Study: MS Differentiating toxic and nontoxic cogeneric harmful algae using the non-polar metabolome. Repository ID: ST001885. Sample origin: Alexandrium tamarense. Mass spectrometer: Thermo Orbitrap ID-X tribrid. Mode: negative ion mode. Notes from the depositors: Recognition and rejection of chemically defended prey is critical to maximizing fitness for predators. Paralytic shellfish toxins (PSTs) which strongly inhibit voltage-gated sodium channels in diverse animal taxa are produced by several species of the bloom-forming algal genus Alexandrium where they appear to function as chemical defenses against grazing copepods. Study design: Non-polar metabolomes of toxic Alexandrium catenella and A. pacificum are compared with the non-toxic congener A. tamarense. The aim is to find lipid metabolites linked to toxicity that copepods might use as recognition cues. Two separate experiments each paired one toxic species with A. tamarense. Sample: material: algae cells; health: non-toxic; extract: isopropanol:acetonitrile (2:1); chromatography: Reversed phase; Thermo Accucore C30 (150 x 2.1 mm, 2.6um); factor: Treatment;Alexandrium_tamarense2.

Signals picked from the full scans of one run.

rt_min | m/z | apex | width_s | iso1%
0.94 | 183.103 | 1.1e5 | 7 | -
0.95 | 843.467 | 4.2e5 | 4 | 54
0.95 | 269.122 | 2.9e5 | 7 | -
0.95 | 423.185 | 2.8e5 | 8 | 24
0.95 | 299.187 | 2.0e5 | 9 | -
0.95 | 450.154 | 1.6e5 | 9 | -
0.95 | 399.239 | 1.5e5 | 8 | -
0.95 | 285.117 | 1.3e5 | 7 | -
0.95 | 835.435 | 1.2e5 | 3 | -
0.95 | 1070.703 | 1.1e5 | 8 | -
0.96 | 221.082 | 4.3e5 | 6 | -
0.96 | 387.184 | 3.5e5 | 6 | 28
0.96 | 313.202 | 1.6e5 | 8 | -
0.96 | 914.531 | 1.4e5 | 4 | 67
0.96 | 393.124 | 1.2e5 | 6 | -
0.97 | 776.499 | 2.7e5 | 4 | 45
0.97 | 249.153 | 1.9e5 | 6 | -
0.97 | 748.428 | 1.6e5 | 4 | -
0.97 | 357.228 | 1.6e5 | 11 | -
0.97 | 371.207 | 1.5e5 | 8 | -
0.97 | 475.219 | 1.3e5 | 8 | -
0.97 | 685.436 | 1.2e5 | 12 | -
0.97 | 391.212 | 1.2e5 | 11 | -
0.98 | 843.413 | 3.0e5 | 7 | 66
0.98 | 723.400 | 2.1e5 | 10 | 48
0.98 | 796.468 | 1.8e5 | 6 | -
0.98 | 413.255 | 1.8e5 | 23 | -
0.98 | 659.322 | 1.4e5 | 13 | 50
0.98 | 297.171 | 1.2e5 | 12 | -
0.99 | 305.176 | 1.8e5 | 11 | -
0.99 | 355.212 | 1.8e5 | 12 | -
0.99 | 343.212 | 1.5e5 | 11 | -
0.99 | 1089.662 | 1.2e5 | 6 | 80
0.99 | 312.190 | 1.2e5 | 8 | -
0.99 | 669.360 | 1.2e5 | 6 | -
1.00 | 672.269 | 6.8e5 | 7 | 35
1.00 | 684.327 | 4.7e5 | 6 | 37
1.00 | 1093.763 | 4.3e5 | 5 | 56
1.00 | 687.180 | 3.0e5 | 8 | 38
1.00 | 235.134 | 2.4e5 | 6 | -
